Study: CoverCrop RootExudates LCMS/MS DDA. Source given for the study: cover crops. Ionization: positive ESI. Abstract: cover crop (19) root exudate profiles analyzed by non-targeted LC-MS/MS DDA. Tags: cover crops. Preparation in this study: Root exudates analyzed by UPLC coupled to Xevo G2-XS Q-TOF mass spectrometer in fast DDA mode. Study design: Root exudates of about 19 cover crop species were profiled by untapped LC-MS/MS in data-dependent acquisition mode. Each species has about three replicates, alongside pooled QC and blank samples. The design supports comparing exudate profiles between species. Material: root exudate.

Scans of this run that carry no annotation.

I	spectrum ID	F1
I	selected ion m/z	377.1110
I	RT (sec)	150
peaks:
86.0907 [48]
98.0672 [100]
111.0694 [35]
140.0470 [48]
142.1258 [48]
166.0488 [49]
182.0641 [51]
185.0482 [37]
188.0790 [41]
193.0559 [39]
193.1401 [42]
195.0856 [35]
196.0789 [33]
208.0081 [49]
211.0847 [39]
227.0669 [69]
259.1220 [33]
271.0864 [73]
296.1529 [39]
317.1012 [49]
317.1213 [36]
319.0599 [64]
336.1090 [44]
346.1552 [53]
359.1305 [50]
360.1068 [41]
360.1638 [50]
361.1578 [41]

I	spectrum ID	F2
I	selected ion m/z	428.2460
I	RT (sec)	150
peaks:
86.0965 [29]
111.0181 [22]
123.0554 [29]
140.0234 [22]
152.0477 [23]
174.0320 [24]
175.0772 [25]
178.0929 [40]
193.0716 [28]
195.0155 [32]
198.1293 [33]
227.1081 [24]
232.1022 [21]
237.0654 [25]
250.0393 [22]
253.1272 [21]
269.0970 [25]
269.1225 [24]
276.1324 [39]
284.1018 [24]
297.1035 [24]
298.1058 [24]
324.1386 [22]
383.0273 [27]
385.1638 [23]
392.2596 [31]
410.2683 [100]
411.2601 [40]

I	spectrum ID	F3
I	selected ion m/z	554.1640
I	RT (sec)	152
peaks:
100.1211 [41]
116.0185 [42]
136.0861 [44]
175.0842 [49]
189.0809 [45]
258.1876 [78]
290.1320 [41]
305.9825 [41]
348.1340 [50]
349.0225 [51]
357.1075 [79]
361.1349 [41]
363.1033 [61]
381.1043 [49]
390.2205 [54]
392.0979 [38]
393.0781 [51]
401.0339 [100]
418.1370 [46]
425.1384 [55]
435.0621 [68]
439.0674 [64]
440.0995 [51]
449.0288 [44]
464.1689 [39]
506.1831 [41]
536.2039 [41]
537.1777 [44]

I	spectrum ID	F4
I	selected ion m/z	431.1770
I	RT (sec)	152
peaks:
93.0459 [11]
100.0420 [9]
110.9800 [10]
112.0982 [14]
114.0533 [17]
121.0367 [18]
139.0461 [10]
145.0841 [10]
155.1306 [10]
160.1051 [15]
168.0422 [14]
175.0771 [21]
189.0965 [10]
210.1272 [17]
235.0655 [12]
259.0850 [18]
281.1630 [20]
323.1614 [100]
324.1703 [24]
341.0778 [10]
353.0991 [12]
353.1764 [26]
372.1714 [13]
377.1736 [17]
384.0055 [16]
394.2809 [10]
395.1928 [14]
413.2007 [13]

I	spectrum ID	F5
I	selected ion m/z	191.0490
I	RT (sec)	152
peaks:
83.0884 [3]
91.0534 [6]
93.0540 [3]
109.0770 [3]
117.0513 [8]
118.0696 [4]
119.0629 [8]
120.0440 [4]
120.0501 [4]
121.0583 [4]
121.0876 [6]
128.0386 [3]
128.0499 [11]
145.0494 [21]
146.0539 [5]
146.0957 [5]
148.1123 [4]
149.0470 [7]
149.0560 [10]
149.0876 [5]
151.0546 [4]
161.0851 [5]
176.0591 [100]
176.0677 [32]
177.0638 [10]

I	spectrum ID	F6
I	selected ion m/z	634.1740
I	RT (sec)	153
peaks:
111.0593 [3]
172.0732 [100]
173.0807 [5]
213.1395 [3]
230.1554 [4]
256.1119 [5]
292.1183 [4]
301.0706 [6]
301.0897 [3]
378.1093 [5]
394.0971 [4]
429.1220 [4]
443.0875 [4]
472.1412 [17]
473.1491 [5]
589.1789 [3]
634.1805 [6]

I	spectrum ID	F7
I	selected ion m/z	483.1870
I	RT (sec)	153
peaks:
84.0507 [16]
84.0846 [8]
120.0823 [17]
126.0559 [100]
166.0865 [10]
166.0932 [11]
168.0716 [24]
169.0982 [9]
175.0874 [19]
204.0937 [19]
214.0923 [10]
221.0935 [26]
226.0121 [8]
234.1291 [10]
235.1190 [8]
237.0344 [10]
239.0573 [8]
240.1240 [9]
245.0948 [13]
246.0817 [77]
247.0771 [34]
263.1024 [31]
280.1295 [14]
345.1488 [14]
367.1631 [8]
380.1007 [9]
424.2405 [9]
424.3064 [10]

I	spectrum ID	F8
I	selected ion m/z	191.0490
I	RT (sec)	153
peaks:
78.0433 [5]
85.0423 [4]
90.0423 [6]
98.0422 [4]
108.0812 [4]
115.0591 [8]
117.0449 [4]
117.0540 [19]
120.0388 [5]
120.0535 [11]
121.0886 [8]
128.0474 [11]
128.0541 [14]
132.0559 [6]
134.9869 [4]
136.0735 [5]
144.0477 [10]
145.0485 [45]
145.0774 [10]
146.0622 [9]
147.1229 [5]
149.0488 [10]
161.0824 [5]
162.1075 [9]
163.1207 [5]
174.0864 [5]
174.1248 [11]
176.0570 [100]

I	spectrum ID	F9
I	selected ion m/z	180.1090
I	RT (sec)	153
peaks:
66.0450 [6]
77.0389 [14]
93.0302 [6]
93.0736 [14]
95.0603 [8]
98.9408 [6]
98.9607 [12]
120.0790 [11]
120.0847 [12]
121.0297 [28]
121.0895 [52]
121.0964 [12]
122.0958 [13]
123.0929 [6]
131.0661 [9]
132.0839 [14]
134.0604 [11]
134.0984 [15]
137.1083 [6]
140.0473 [17]
140.0560 [6]
140.0628 [10]
146.0972 [100]
147.0623 [6]
147.1011 [33]
152.0427 [6]
162.1269 [36]
163.1272 [8]

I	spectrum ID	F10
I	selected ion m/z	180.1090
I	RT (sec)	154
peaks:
67.0561 [8]
77.0439 [19]
80.9754 [11]
82.0669 [8]
92.0481 [10]
95.0515 [8]
98.9647 [8]
106.0642 [9]
109.0781 [8]
110.0541 [13]
118.0803 [7]
119.0917 [9]
120.0788 [15]
120.0862 [14]
121.0311 [11]
121.0888 [42]
123.0886 [8]
124.0469 [9]
131.0630 [8]
134.0993 [14]
135.0585 [8]
138.0606 [9]
140.0520 [69]
146.0970 [100]
147.1042 [38]
160.1102 [9]
162.1255 [29]
162.1332 [62]

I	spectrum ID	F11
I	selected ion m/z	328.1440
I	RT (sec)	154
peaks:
73.0140 [13]
84.0861 [11]
98.0641 [8]
111.0435 [8]
123.0424 [9]
126.0448 [8]
126.0624 [11]
129.1115 [11]
130.0922 [8]
137.0621 [13]
139.0792 [10]
142.0713 [10]
161.0661 [10]
165.0599 [27]
166.0141 [10]
183.1081 [12]
190.0667 [9]
190.0841 [9]
192.0885 [10]
195.9942 [10]
227.1524 [11]
229.0872 [8]
238.1110 [10]
243.0799 [12]
246.1005 [100]
246.1137 [19]
247.0979 [21]
285.0963 [10]

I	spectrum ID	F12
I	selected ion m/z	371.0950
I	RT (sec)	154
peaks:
84.0804 [21]
86.0966 [9]
90.0038 [9]
106.0714 [17]
115.0371 [7]
117.1101 [8]
152.0673 [9]
164.0139 [8]
166.0638 [9]
169.0904 [8]
172.0707 [15]
177.0671 [9]
195.0995 [10]
198.0209 [9]
200.1194 [9]
207.1183 [9]
210.0236 [12]
213.0106 [8]
220.1126 [11]
229.0553 [8]
253.1568 [8]
258.9437 [10]
270.1962 [19]
293.0496 [8]
327.1739 [12]
339.1083 [14]
353.1106 [100]
354.1210 [23]
